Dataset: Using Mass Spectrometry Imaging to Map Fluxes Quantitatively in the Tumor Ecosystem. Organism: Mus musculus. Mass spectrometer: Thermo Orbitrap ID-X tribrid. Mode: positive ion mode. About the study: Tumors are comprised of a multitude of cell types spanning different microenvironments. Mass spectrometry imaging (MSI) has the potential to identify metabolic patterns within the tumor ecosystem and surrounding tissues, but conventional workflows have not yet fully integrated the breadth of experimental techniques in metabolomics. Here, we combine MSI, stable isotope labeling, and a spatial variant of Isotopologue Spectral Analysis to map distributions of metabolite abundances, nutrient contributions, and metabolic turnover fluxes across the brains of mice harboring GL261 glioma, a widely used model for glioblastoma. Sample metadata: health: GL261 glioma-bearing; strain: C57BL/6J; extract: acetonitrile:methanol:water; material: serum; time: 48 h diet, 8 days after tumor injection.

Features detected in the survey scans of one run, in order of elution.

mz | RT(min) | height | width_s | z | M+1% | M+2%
123.964 | 0.62 | 1.7e5 | 9 | - | - | -
114.091 | 0.62 | 1.7e5 | 9 | - | - | -
152.071 | 0.62 | 1.6e5 | 8 | - | - | -
192.102 | 0.62 | 1.5e5 | 9 | - | - | -
371.316 | 0.62 | 1.5e5 | 16 | 1 | 20 | -
170.118 | 0.62 | 1.2e5 | 8 | - | - | -
111.080 | 0.62 | 1.1e5 | 10 | - | - | -
169.086 | 0.62 | 1.1e5 | 11 | - | - | -
103.956 | 0.62 | 9.8e4 | 9 | - | - | -
111.055 | 0.62 | 9.1e4 | 6 | - | - | -
201.102 | 0.62 | 6.9e4 | 9 | - | - | -
282.279 | 0.62 | 6.6e4 | 9 | - | - | -
153.091 | 0.62 | 6.3e4 | 9 | - | - | -
127.073 | 0.62 | 6.2e4 | 6 | - | - | -
180.102 | 0.62 | 5.8e4 | 9 | - | - | -
125.096 | 0.62 | 5.1e4 | 8 | - | - | -
227.201 | 0.62 | 4.8e4 | 13 | - | - | -
211.133 | 0.62 | 4.6e4 | 18 | - | - | -
171.102 | 0.62 | 4.4e4 | 9 | - | - | -
338.342 | 0.62 | 4.0e4 | 11 | - | - | -
125.107 | 0.62 | 4.0e4 | 9 | - | - | -
196.133 | 0.62 | 3.4e4 | 8 | - | - | -
118.065 | 0.66 | 1.8e5 | 18 | - | - | -
124.087 | 0.66 | 1.7e5 | 10 | - | - | -
239.139 | 0.66 | 1.6e5 | 8 | - | - | -
172.133 | 0.66 | 1.2e5 | 8 | - | - | -
150.112 | 0.66 | 1.2e5 | 8 | - | - | -
152.107 | 0.66 | 1.1e5 | 8 | - | - | -
109.101 | 0.66 | 1.1e5 | 8 | - | - | -
194.085 | 0.66 | 9.8e4 | 12 | - | - | -
95.086 | 0.66 | 9.7e4 | 8 | - | - | -
124.076 | 0.66 | 9.5e4 | 8 | - | - | -
104.071 | 0.66 | 9.0e4 | 6 | - | - | -
183.102 | 0.66 | 8.4e4 | 12 | - | - | -
101.060 | 0.66 | 8.4e4 | 22 | - | - | -
137.096 | 0.66 | 7.0e4 | 14 | - | - | -
136.112 | 0.66 | 7.0e4 | 20 | - | - | -
109.065 | 0.66 | 6.8e4 | 8 | - | - | -
99.044 | 0.66 | 6.7e4 | 10 | - | - | -
228.196 | 0.66 | 6.6e4 | 18 | - | - | -
121.101 | 0.66 | 6.6e4 | 12 | - | - | -
128.071 | 0.66 | 6.5e4 | 10 | - | - | -
166.123 | 0.66 | 5.9e4 | 10 | - | - | -
139.075 | 0.66 | 5.9e4 | 6 | - | - | -
115.075 | 0.66 | 5.7e4 | 10 | - | - | -
125.071 | 0.66 | 5.7e4 | 16 | - | - | -
113.060 | 0.66 | 5.4e4 | 12 | - | - | -
111.044 | 0.66 | 5.4e4 | 16 | - | - | -
118.086 | 0.66 | 5.3e4 | 18 | - | - | -
148.112 | 0.66 | 5.0e4 | 8 | - | - | -
214.180 | 0.66 | 5.0e4 | 10 | - | - | -
155.107 | 0.66 | 4.7e4 | 6 | - | - | -
167.107 | 0.66 | 4.6e4 | 8 | - | - | -
237.911 | 0.66 | 4.6e4 | 9 | - | - | -
165.091 | 0.66 | 4.5e4 | 10 | - | - | -
121.089 | 0.66 | 4.4e4 | 14 | - | - | -
81.070 | 0.66 | 4.4e4 | 13 | - | - | -
190.107 | 0.66 | 4.2e4 | 6 | - | - | -
125.060 | 0.66 | 4.1e4 | 8 | - | - | -
141.091 | 0.66 | 3.8e4 | 6 | - | - | -
105.954 | 0.66 | 3.5e4 | 9 | - | - | -
86.096 | 0.66 | 3.3e4 | 14 | - | - | -
181.122 | 0.66 | 3.3e4 | 18 | - | - | -
151.112 | 0.66 | 3.0e4 | 6 | - | - | -
537.535 | 0.66 | 2.9e4 | 8 | - | - | -
199.181 | 0.66 | 2.8e4 | 6 | - | - | -
408.223 | 0.66 | 2.8e4 | 8 | - | - | -
226.180 | 0.66 | 2.7e4 | 9 | - | - | -
139.123 | 0.66 | 2.5e4 | 9 | - | - | -
116.071 | 0.66 | 2.5e4 | 6 | - | - | -
204.138 | 0.66 | 2.4e4 | 6 | - | - | -
177.127 | 0.66 | 2.3e4 | 6 | - | - | -
164.107 | 0.66 | 2.3e4 | 6 | - | - | -
279.102 | 0.66 | 2.2e4 | 9 | - | - | -
241.155 | 0.66 | 2.0e4 | 6 | - | - | -
285.221 | 0.69 | 1.5e5 | 8 | - | - | -
279.232 | 0.69 | 1.4e5 | 10 | - | - | -
223.169 | 0.69 | 9.9e4 | 18 | - | - | -
221.154 | 0.69 | 8.7e4 | 12 | - | - | -
105.070 | 0.69 | 6.3e4 | 26 | - | - | -
299.258 | 0.69 | 5.5e4 | 10 | - | - | -
179.107 | 0.69 | 4.3e4 | 8 | - | - | -
281.247 | 0.69 | 4.0e4 | 8 | - | - | -
106.053 | 0.69 | 3.8e4 | 12 | - | - | -
297.242 | 0.69 | 3.7e4 | 6 | - | - | -
219.138 | 0.69 | 3.7e4 | 8 | - | - | -
295.227 | 0.69 | 3.6e4 | 10 | - | - | -
133.064 | 0.69 | 3.2e4 | 14 | - | - | -
133.101 | 0.69 | 3.1e4 | 16 | - | - | -
336.202 | 0.69 | 3.1e4 | 10 | - | - | -
135.117 | 0.69 | 2.6e4 | 13 | - | - | -
436.253 | 0.69 | 1.9e4 | 8 | - | - | -
119.085 | 0.72 | 1.5e5 | 14 | - | - | -
319.227 | 0.72 | 1.2e5 | 10 | - | - | -
776.559 | 0.72 | 6.4e4 | 8 | - | - | -
321.242 | 0.72 | 6.1e4 | 10 | - | - | -
454.265 | 0.72 | 2.8e4 | 10 | - | - | -
746.606 | 0.75 | 1.6e5 | 14 | 1 | 50 | -
776.232 | 0.75 | 1.6e5 | 8 | - | - | -
628.195 | 0.75 | 1.6e5 | 6 | - | - | -
562.319 | 0.75 | 1.6e5 | 8 | - | - | -
253.143 | 0.75 | 1.5e5 | 8 | - | - | -
702.214 | 0.75 | 1.3e5 | 10 | - | - | -
766.574 | 0.75 | 1.3e5 | 12 | - | - | -
778.231 | 0.75 | 1.0e5 | 6 | - | - | -
850.251 | 0.75 | 9.9e4 | 8 | - | - | -
621.303 | 0.75 | 9.4e4 | 10 | - | - | -
89.619 | 0.75 | 8.9e4 | 10 | - | - | -
90.067 | 0.75 | 8.6e4 | 8 | - | - | -
823.596 | 0.75 | 8.1e4 | 8 | - | - | -
89.731 | 0.75 | 7.7e4 | 10 | - | - | -
749.617 | 0.75 | 7.5e4 | 10 | - | - | -
854.569 | 0.75 | 7.1e4 | 12 | 1 | 74 | 64
239.164 | 0.75 | 6.4e4 | 12 | - | - | -
759.614 | 0.75 | 6.0e4 | 8 | - | - | -
90.065 | 0.75 | 5.9e4 | 8 | - | - | -
638.330 | 0.75 | 5.9e4 | 10 | - | - | -
821.587 | 0.75 | 5.7e4 | 8 | 1 | 62 | -
249.185 | 0.75 | 4.6e4 | 8 | - | - | -
193.122 | 0.75 | 4.5e4 | 14 | - | - | -
251.128 | 0.75 | 4.4e4 | 8 | - | - | -
741.592 | 0.75 | 4.3e4 | 8 | - | - | -
93.069 | 0.75 | 4.2e4 | 10 | - | - | -
117.070 | 0.75 | 3.7e4 | 10 | - | - | -
84.732 | 0.79 | 1.8e5 | 8 | - | - | -
87.176 | 0.79 | 1.6e5 | 10 | - | - | -
744.590 | 0.79 | 1.5e5 | 12 | 1 | 41 | -
804.554 | 0.79 | 1.5e5 | 12 | - | - | -
237.148 | 0.79 | 1.5e5 | 8 | - | - | -
87.287 | 0.79 | 1.4e5 | 8 | - | - | -
805.557 | 0.79 | 1.4e5 | 10 | - | - | -
89.953 | 0.79 | 1.2e5 | 10 | - | - | -
86.953 | 0.79 | 1.2e5 | 10 | - | - | -
89.730 | 0.79 | 1.2e5 | 10 | - | - | -
87.063 | 0.79 | 1.2e5 | 10 | - | - | -
90.066 | 0.79 | 1.2e5 | 10 | - | - | -
732.554 | 0.79 | 1.2e5 | 12 | 1 | 62 | -
87.847 | 0.79 | 1.2e5 | 8 | - | - | -
89.619 | 0.79 | 1.1e5 | 10 | - | - | -
89.954 | 0.79 | 1.1e5 | 8 | - | - | -
90.401 | 0.79 | 1.1e5 | 10 | - | - | -
184.070 | 0.79 | 9.0e4 | 19 | - | - | -
90.178 | 0.79 | 8.8e4 | 10 | - | - | -
87.064 | 0.79 | 8.7e4 | 8 | - | - | -
84.844 | 0.79 | 8.4e4 | 10 | - | - | -
87.175 | 0.79 | 8.0e4 | 10 | - | - | -
744.554 | 0.79 | 7.9e4 | 12 | 1 | 57 | -
89.842 | 0.79 | 7.9e4 | 8 | - | - | -
89.842 | 0.79 | 7.8e4 | 8 | - | - | -
90.290 | 0.79 | 7.4e4 | 8 | - | - | -
603.293 | 0.79 | 7.1e4 | 12 | 1 | 55 | -
87.177 | 0.79 | 7.1e4 | 10 | - | - | -
371.101 | 0.79 | 6.1e4 | 8 | - | - | -
181.086 | 0.79 | 6.0e4 | 8 | - | - | -
803.625 | 0.79 | 6.0e4 | 12 | - | - | -
742.574 | 0.79 | 5.8e4 | 10 | - | - | -
255.159 | 0.79 | 5.7e4 | 8 | - | - | -
90.065 | 0.79 | 5.7e4 | 8 | - | - | -
90.512 | 0.79 | 5.7e4 | 8 | - | - | -
718.575 | 0.79 | 5.5e4 | 12 | - | - | -
804.629 | 0.79 | 5.4e4 | 12 | - | - | -
790.572 | 0.79 | 4.8e4 | 10 | - | - | -
259.165 | 0.79 | 4.0e4 | 14 | - | - | -
811.669 | 0.82 | 1.8e5 | 12 | 1 | 49 | -
86.952 | 0.82 | 1.7e5 | 10 | - | - | -
295.118 | 0.82 | 1.6e5 | 10 | - | - | -
737.579 | 0.82 | 1.6e5 | 14 | 1 | 70 | 35
87.846 | 0.82 | 1.4e5 | 10 | - | - | -
98.984 | 0.82 | 1.4e5 | 16 | - | - | -
87.286 | 0.82 | 1.2e5 | 10 | - | - | -
267.172 | 0.82 | 1.1e5 | 8 | - | - | -
393.286 | 0.82 | 9.4e4 | 12 | - | - | -
536.212 | 0.82 | 8.9e4 | 8 | - | - | -
441.208 | 0.82 | 8.1e4 | 10 | - | - | -
437.193 | 0.82 | 7.3e4 | 8 | - | - | -
87.957 | 0.82 | 7.1e4 | 8 | - | - | -
731.606 | 0.82 | 7.1e4 | 26 | - | - | -
84.843 | 0.82 | 6.9e4 | 10 | - | - | -
750.621 | 0.82 | 5.8e4 | 10 | - | - | -
107.086 | 0.82 | 5.5e4 | 18 | - | - | -
729.590 | 0.82 | 5.2e4 | 10 | - | - | -
213.148 | 0.82 | 5.0e4 | 16 | - | - | -
730.538 | 0.82 | 4.8e4 | 12 | - | - | -
215.128 | 0.82 | 3.9e4 | 16 | - | - | -
189.642 | 0.82 | 3.8e4 | 8 | - | - | -
788.672 | 0.82 | 3.5e4 | 10 | - | - | -
91.054 | 0.85 | 1.5e5 | 24 | - | - | -
397.201 | 0.85 | 1.5e5 | 14 | 1 | 28 | -
689.559 | 0.85 | 7.4e4 | 18 | - | - | -
195.138 | 0.85 | 5.8e4 | 20 | - | - | -
533.325 | 0.88 | 1.0e5 | 10 | - | - | -
260.222 | 0.88 | 5.3e4 | 14 | - | - | -
251.185 | 0.92 | 1.7e5 | 10 | - | - | -
428.373 | 0.92 | 1.4e5 | 10 | - | - | -
551.381 | 0.92 | 1.2e5 | 8 | - | - | -
309.227 | 0.92 | 8.5e4 | 10 | - | - | -
481.312 | 0.92 | 7.5e4 | 10 | - | - | -
552.403 | 0.92 | 5.2e4 | 14 | - | - | -
675.544 | 0.92 | 4.0e4 | 8 | - | - | -
480.309 | 0.95 | 1.3e5 | 16 | - | - | -
553.397 | 0.95 | 9.6e4 | 12 | - | - | -
478.329 | 0.95 | 9.5e4 | 12 | - | - | -
130.335 | 0.95 | 5.8e4 | 10 | - | - | -
124.998 | 0.95 | 5.8e4 | 18 | - | - | -
131.093 | 0.95 | 5.7e4 | 8 | - | - | -
505.338 | 0.95 | 5.2e4 | 16 | - | - | -
567.326 | 0.95 | 4.6e4 | 18 | - | - | -
504.343 | 0.95 | 3.9e4 | 16 | - | - | -
497.365 | 0.98 | 1.7e5 | 8 | - | - | -
454.293 | 0.98 | 1.6e5 | 14 | 1 | 38 | -
480.345 | 0.98 | 1.4e5 | 12 | - | - | -
304.285 | 0.98 | 1.4e5 | 14 | - | - | -
550.387 | 0.98 | 1.3e5 | 10 | 1 | 40 | -
484.331 | 0.98 | 1.2e5 | 12 | - | - | -
457.303 | 0.98 | 1.2e5 | 12 | - | - | -
485.371 | 0.98 | 1.1e5 | 12 | - | - | -
104.107 | 0.98 | 1.1e5 | 14 | - | - | -
499.369 | 0.98 | 1.0e5 | 12 | - | - | -
509.343 | 0.98 | 9.7e4 | 10 | - | - | -
130.085 | 0.98 | 9.2e4 | 14 | - | - | -
448.342 | 0.98 | 7.8e4 | 14 | - | - | -
130.838 | 0.98 | 7.4e4 | 12 | - | - | -
456.300 | 0.98 | 7.2e4 | 10 | - | - | -
540.413 | 0.98 | 6.4e4 | 12 | - | - | -
124.837 | 0.98 | 6.2e4 | 12 | - | - | -
130.837 | 0.98 | 6.0e4 | 12 | - | - | -
131.092 | 0.98 | 5.9e4 | 8 | - | - | -
124.335 | 0.98 | 5.4e4 | 12 | - | - | -
124.337 | 0.98 | 5.2e4 | 8 | - | - | -
715.615 | 0.98 | 4.7e4 | 19 | - | - | -
131.845 | 0.98 | 4.6e4 | 10 | - | - | -
130.588 | 0.98 | 3.7e4 | 8 | - | - | -
131.846 | 0.98 | 3.2e4 | 10 | - | - | -
165.112 | 1.01 | 1.8e5 | 8 | - | - | -
372.311 | 1.01 | 1.4e5 | 10 | - | - | -
417.189 | 1.01 | 9.6e4 | 10 | - | - | -
124.085 | 1.01 | 9.1e4 | 10 | - | - | -
531.309 | 1.01 | 8.0e4 | 14 | - | - | -
124.838 | 1.01 | 6.6e4 | 8 | - | - | -
130.337 | 1.01 | 4.9e4 | 8 | - | - | -
228.159 | 1.05 | 1.4e5 | 8 | - | - | -
470.315 | 1.05 | 1.4e5 | 8 | - | - | -
396.311 | 1.05 | 6.6e4 | 10 | - | - | -
162.058 | 1.05 | 6.0e4 | 10 | - | - | -
540.393 | 1.05 | 5.7e4 | 16 | - | - | -
124.076 | 1.08 | 1.4e5 | 6 | - | - | -
185.129 | 1.08 | 1.3e5 | 8 | - | - | -
152.071 | 1.08 | 1.1e5 | 8 | - | - | -
566.323 | 1.08 | 9.1e4 | 16 | - | - | -
82.065 | 1.08 | 8.9e4 | 10 | - | - | -
244.154 | 1.08 | 8.9e4 | 10 | - | - | -
214.144 | 1.08 | 8.6e4 | 14 | - | - | -
171.076 | 1.08 | 6.8e4 | 8 | - | - | -
132.081 | 1.08 | 6.7e4 | 8 | - | - | -
200.128 | 1.08 | 6.2e4 | 6 | - | - | -
194.118 | 1.08 | 6.2e4 | 8 | - | - | -
549.184 | 1.08 | 6.1e4 | 8 | - | - | -
199.180 | 1.08 | 4.2e4 | 138 | - | - | -
111.044 | 1.11 | 1.5e5 | 6 | - | - | -
232.154 | 1.11 | 1.4e5 | 6 | - | - | -
123.964 | 1.11 | 1.3e5 | 12 | - | - | -
103.955 | 1.11 | 8.9e4 | 14 | - | - | -
368.425 | 1.11 | 7.9e4 | 34 | - | - | -
105.954 | 1.11 | 5.0e4 | 10 | - | - | -
176.971 | 1.11 | 4.8e4 | 6 | - | - | -
250.941 | 1.11 | 4.3e4 | 10 | - | - | -
95.060 | 1.14 | 9.3e4 | 24 | - | - | -
106.086 | 1.14 | 5.0e4 | 18 | - | - | -
139.050 | 1.14 | 4.5e4 | 14 | - | - | -
158.154 | 1.18 | 1.1e5 | 30 | - | - | -
127.073 | 1.18 | 6.6e4 | 20 | - | - | -
234.077 | 1.18 | 5.4e4 | 18 | - | - | -
372.319 | 1.18 | 3.9e4 | 28 | - | - | -
360.362 | 1.18 | 3.7e4 | 32 | - | - | -
131.118 | 1.18 | 3.5e4 | 35 | - | - | -
69.045 | 1.18 | 2.3e4 | 20 | - | - | -
130.065 | 1.18 | 1.6e4 | 12 | - | - | -
112.051 | 1.21 | 2.8e4 | 27 | - | - | -
126.055 | 1.21 | 2.3e4 | 18 | - | - | -
577.327 | 1.21 | 1.6e4 | 12 | - | - | -
274.274 | 1.25 | 9.1e4 | 44 | 1 | 17 | -
96.044 | 1.25 | 3.0e4 | 20 | - | - | -
88.076 | 1.25 | 2.8e4 | 29 | - | - | -
796.616 | 1.25 | 2.7e4 | 12 | - | - | -
149.023 | 1.25 | 2.4e4 | 22 | - | - | -
103.131 | 1.25 | 1.7e4 | 16 | - | - | -
338.342 | 1.28 | 3.1e4 | 29 | - | - | -
145.134 | 1.31 | 1.5e5 | 42 | 1 | 10 | -
250.118 | 1.31 | 5.1e4 | 29 | - | - | -
282.279 | 1.31 | 4.5e4 | 27 | - | - | -
348.202 | 1.31 | 4.2e4 | 29 | - | - | -
304.175 | 1.31 | 3.8e4 | 24 | - | - | -
239.139 | 1.31 | 3.6e4 | 33 | - | - | -
123.117 | 1.31 | 3.0e4 | 30 | - | - | -
279.102 | 1.31 | 3.0e4 | 32 | - | - | -
255.159 | 1.31 | 2.6e4 | 30 | - | - | -
157.086 | 1.31 | 1.9e4 | 18 | - | - | -
204.123 | 1.31 | 1.7e4 | 18 | - | - | -
113.060 | 1.35 | 1.5e5 | 24 | - | - | -
111.092 | 1.35 | 6.4e4 | 172 | - | - | -
269.247 | 1.35 | 3.0e4 | 29 | - | - | -
108.044 | 1.35 | 2.5e4 | 24 | - | - | -
93.070 | 1.35 | 2.0e4 | 22 | - | - | -
229.143 | 1.35 | 1.9e4 | 16 | - | - | -
129.066 | 1.35 | 1.8e4 | 29 | - | - | -
241.155 | 1.35 | 1.4e4 | 16 | - | - | -
258.279 | 1.38 | 4.5e4 | 30 | - | - | -
200.164 | 1.38 | 3.6e4 | 27 | - | - | -
392.228 | 1.38 | 2.9e4 | 26 | - | - | -
215.128 | 1.38 | 1.7e4 | 14 | - | - | -
538.539 | 1.38 | 1.5e4 | 18 | - | - | -
256.263 | 1.38 | 1.5e4 | 18 | - | - | -
74.096 | 1.42 | 1.3e5 | 141 | - | - | -
169.086 | 1.42 | 6.8e4 | 31 | - | - | -
201.102 | 1.42 | 6.3e4 | 22 | - | - | -
139.075 | 1.42 | 4.6e4 | 124 | - | - | -
165.091 | 1.42 | 3.8e4 | 33 | - | - | -
179.107 | 1.42 | 3.8e4 | 33 | - | - | -
681.484 | 1.42 | 3.5e4 | 36 | - | - | -
334.186 | 1.42 | 3.5e4 | 24 | - | - | -
408.223 | 1.42 | 2.8e4 | 32 | - | - | -
403.232 | 1.42 | 2.3e4 | 29 | - | - | -
193.122 | 1.42 | 2.2e4 | 24 | - | - | -
170.056 | 1.42 | 1.9e4 | 14 | - | - | -
237.185 | 1.42 | 1.9e4 | 16 | - | - | -
197.117 | 1.42 | 1.7e4 | 14 | - | - | -
228.232 | 1.42 | 1.6e4 | 14 | - | - | -
213.112 | 1.42 | 1.5e4 | 12 | - | - | -
163.112 | 1.42 | 1.5e4 | 10 | - | - | -
228.196 | 1.45 | 7.1e4 | 34 | - | - | -
183.102 | 1.45 | 6.2e4 | 34 | - | - | -
214.180 | 1.45 | 6.0e4 | 34 | - | - | -
226.180 | 1.45 | 4.0e4 | 22 | - | - | -
141.091 | 1.45 | 3.5e4 | 118 | - | - | -
352.197 | 1.45 | 3.2e4 | 26 | - | - | -
227.128 | 1.45 | 2.8e4 | 27 | - | - | -
209.117 | 1.45 | 2.3e4 | 20 | - | - | -
173.117 | 1.45 | 2.3e4 | 29 | - | - | -
664.459 | 1.45 | 1.8e4 | 18 | - | - | -
239.128 | 1.45 | 1.6e4 | 16 | - | - | -
172.133 | 1.49 | 1.2e5 | 33 | - | - | -
95.085 | 1.49 | 7.5e4 | 29 | - | - | -
121.101 | 1.49 | 4.6e4 | 35 | - | - | -
211.133 | 1.49 | 4.4e4 | 29 | - | - | -
155.107 | 1.49 | 4.2e4 | 29 | - | - | -
181.122 | 1.49 | 3.9e4 | 29 | - | - | -
125.096 | 1.49 | 3.9e4 | 29 | - | - | -
336.202 | 1.49 | 3.1e4 | 75 | - | - | -
362.217 | 1.49 | 3.1e4 | 26 | - | - | -
213.148 | 1.49 | 3.0e4 | 24 | - | - | -
139.112 | 1.49 | 2.7e4 | 105 | - | - | -
99.080 | 1.49 | 2.6e4 | 20 | - | - | -
223.152 | 1.49 | 2.3e4 | 46 | - | - | -
414.233 | 1.49 | 2.2e4 | 24 | - | - | -
410.238 | 1.49 | 2.2e4 | 50 | - | - | -
83.049 | 1.49 | 2.1e4 | 20 | - | - | -
219.138 | 1.49 | 1.9e4 | 8 | - | - | -
283.154 | 1.49 | 1.5e4 | 10 | - | - | -
97.065 | 1.52 | 1.1e5 | 26 | - | - | -
192.102 | 1.52 | 1.1e5 | 31 | - | - | -
192.138 | 1.52 | 8.3e4 | 142 | - | - | -
123.093 | 1.52 | 7.6e4 | 10 | - | - | -
111.080 | 1.52 | 6.6e4 | 30 | - | - | -
101.060 | 1.52 | 6.0e4 | 33 | - | - | -
137.096 | 1.52 | 5.7e4 | 33 | - | - | -
115.075 | 1.52 | 5.6e4 | 28 | - | - | -
99.044 | 1.52 | 5.4e4 | 24 | - | - | -
195.138 | 1.52 | 4.9e4 | 29 | - | - | -
105.070 | 1.52 | 4.8e4 | 35 | - | - | -
153.091 | 1.52 | 4.7e4 | 24 | - | - | -
109.065 | 1.52 | 4.7e4 | 33 | - | - | -
380.228 | 1.52 | 4.4e4 | 42 | - | - | -
290.160 | 1.52 | 4.3e4 | 26 | - | - | -
182.085 | 1.52 | 3.8e4 | 27 | - | - | -
531.407 | 1.52 | 3.3e4 | 44 | - | - | -
163.075 | 1.52 | 2.8e4 | 94 | - | - | -
454.265 | 1.52 | 2.7e4 | 26 | - | - | -
396.223 | 1.52 | 2.4e4 | 18 | - | - | -
420.332 | 1.52 | 2.3e4 | 26 | - | - | -
288.180 | 1.52 | 2.1e4 | 20 | - | - | -
221.117 | 1.52 | 2.1e4 | 18 | - | - | -
208.133 | 1.52 | 2.0e4 | 20 | - | - | -
171.138 | 1.52 | 1.9e4 | 18 | - | - | -
470.260 | 1.52 | 1.5e4 | 16 | - | - | -
198.149 | 1.55 | 1.1e5 | 112 | - | - | -
81.070 | 1.55 | 6.0e4 | 28 | - | - | -
488.358 | 1.55 | 4.8e4 | 36 | - | - | -
158.096 | 1.55 | 4.5e4 | 170 | - | - | -
125.060 | 1.55 | 3.8e4 | 122 | - | - | -
565.567 | 1.55 | 3.3e4 | 26 | - | - | -
171.102 | 1.55 | 2.8e4 | 31 | - | - | -
186.149 | 1.55 | 2.7e4 | 24 | - | - | -
426.233 | 1.55 | 2.7e4 | 30 | - | - | -
530.306 | 1.55 | 2.5e4 | 30 | - | - | -
253.180 | 1.55 | 1.9e4 | 16 | - | - | -
223.169 | 1.55 | 1.9e4 | 20 | - | - | -
131.070 | 1.55 | 1.8e4 | 26 | - | - | -
95.049 | 1.55 | 1.7e4 | 12 | - | - | -
165.127 | 1.55 | 1.3e4 | 16 | - | - | -
537.535 | 1.59 | 4.8e4 | 54 | - | - | -
